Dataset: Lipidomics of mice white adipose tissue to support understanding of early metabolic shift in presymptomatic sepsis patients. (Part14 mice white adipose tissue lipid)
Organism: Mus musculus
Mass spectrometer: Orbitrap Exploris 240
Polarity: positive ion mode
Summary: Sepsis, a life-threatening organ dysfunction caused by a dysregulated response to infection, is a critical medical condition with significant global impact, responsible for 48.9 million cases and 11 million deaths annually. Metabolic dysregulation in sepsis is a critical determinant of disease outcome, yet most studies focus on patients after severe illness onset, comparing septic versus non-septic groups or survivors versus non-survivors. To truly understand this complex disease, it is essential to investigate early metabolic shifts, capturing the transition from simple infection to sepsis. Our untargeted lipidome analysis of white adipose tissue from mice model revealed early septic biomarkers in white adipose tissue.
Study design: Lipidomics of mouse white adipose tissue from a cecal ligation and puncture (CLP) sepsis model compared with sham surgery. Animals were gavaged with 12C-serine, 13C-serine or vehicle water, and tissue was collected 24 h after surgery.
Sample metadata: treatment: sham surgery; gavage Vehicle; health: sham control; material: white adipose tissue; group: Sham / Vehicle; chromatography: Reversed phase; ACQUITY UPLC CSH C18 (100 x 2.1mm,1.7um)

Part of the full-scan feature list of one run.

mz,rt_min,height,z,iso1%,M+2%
283.031,4.58,4.6e5,-,-,-
893.264,4.58,4.2e5,-,-,-
299.062,4.59,5.8e6,-,-,-
355.070,4.59,4.7e6,1,29,15
297.082,4.59,4.6e6,1,23,11
654.210,4.59,3.1e6,-,-,-
655.211,4.59,2.2e6,1,48,-
633.092,4.59,1.5e6,-,-,-
203.086,4.59,1.4e6,-,-,-
373.081,4.59,1.3e6,-,-,-
281.052,4.59,1.1e6,1,29,-
635.090,4.59,8.4e5,1,47,-
301.059,4.59,7.2e5,-,-,-
1000.195,4.59,6.0e5,1,92,-
615.228,4.59,5.8e5,-,-,-
268.978,4.59,5.6e5,-,-,-
227.450,4.59,5.4e5,-,-,-
285.010,4.59,4.2e5,-,-,-
894.260,4.59,4.2e5,-,-,-
898.165,4.59,3.7e5,-,-,-
673.131,4.59,3.6e5,-,-,-
627.181,4.60,7.6e5,-,-,-
638.180,4.60,6.9e5,-,-,-
762.217,4.60,6.7e5,1,71,49
639.179,4.60,5.6e5,-,-,-
464.131,4.60,4.0e5,-,-,-
554.442,4.61,4.5e6,1,34,14
626.180,4.61,1.1e6,-,-,-
835.276,4.61,7.3e5,1,60,-
896.166,4.62,6.0e5,1,82,-
658.440,4.62,5.7e5,-,-,-
778.210,4.63,1.3e6,1,76,76
834.274,4.63,8.0e5,-,-,-
799.140,4.63,5.4e5,1,69,61
783.164,4.64,8.9e5,1,64,54
490.233,4.65,1.9e6,1,45,25
806.242,4.65,1.5e6,1,67,60
820.259,4.65,6.6e5,1,61,56
743.174,4.66,2.3e6,1,70,54
653.124,4.66,1.0e6,1,61,45
554.175,4.66,6.5e5,1,58,-
855.229,4.66,4.5e5,1,47,-
926.249,4.71,8.7e5,-,-,-
927.250,4.71,8.4e5,-,-,-
580.228,4.72,2.7e6,1,55,-
928.249,4.72,8.0e5,-,-,-
760.201,4.72,6.8e5,-,-,-
759.205,4.72,6.7e5,-,-,-
573.126,4.73,1.1e6,-,-,-
535.170,4.74,2.0e6,1,54,-
801.158,4.76,2.9e6,-,-,-
520.139,4.76,2.0e6,-,-,-
227.453,4.77,2.4e6,-,-,-
778.111,4.78,6.0e6,-,-,-
297.082,4.78,5.9e6,-,-,-
791.248,4.78,3.1e6,-,-,-
315.093,4.78,2.9e6,-,-,-
761.210,4.78,2.8e6,-,-,-
828.243,4.78,2.0e6,-,-,-
519.139,4.79,6.4e6,-,-,-
268.978,4.79,6.1e6,-,-,-
227.022,4.79,4.0e6,-,-,-
227.449,4.79,3.0e6,-,-,-
521.137,4.79,2.4e6,-,-,-
725.164,4.79,2.3e6,-,-,-
281.051,4.80,5.4e6,-,-,-
790.249,4.80,3.7e6,-,-,-
248.059,4.80,3.2e6,-,-,-
341.018,4.80,3.0e6,-,-,-
802.246,4.80,2.6e6,-,-,-
308.026,4.82,3.1e6,-,-,-
415.036,4.83,2.3e6,-,-,-
792.246,4.83,2.2e6,-,-,-
238.099,4.85,2.1e6,-,-,-
698.498,4.87,1.1e6,-,-,-
912.197,4.88,2.8e6,1,90,78
751.620,4.88,2.2e6,1,52,-
557.152,4.88,9.1e5,-,-,-
573.126,4.89,1.5e6,1,44,-
580.227,4.89,9.3e5,-,-,-
448.118,4.89,8.0e5,-,-,-
376.815,4.89,7.6e5,-,-,-
615.161,4.89,6.8e5,-,-,-
800.580,4.89,4.9e5,-,-,-
672.130,4.90,4.9e5,-,-,-
723.143,4.94,4.0e5,-,-,-
629.196,4.95,2.2e6,-,-,-
730.245,4.95,9.9e5,-,-,-
655.103,4.95,5.4e5,-,-,-
787.200,4.95,5.4e5,-,-,-
822.147,4.95,4.7e5,-,-,-
482.405,4.95,4.3e5,-,-,-
783.109,4.96,3.6e6,1,66,61
788.196,4.96,1.2e6,1,68,-
764.270,4.96,1.1e6,-,-,-
758.276,4.96,9.0e5,1,48,-
727.144,4.96,5.8e5,1,67,-
360.363,4.96,5.6e5,1,32,-
705.212,4.97,2.5e6,1,50,-
804.226,4.97,1.8e6,1,61,54
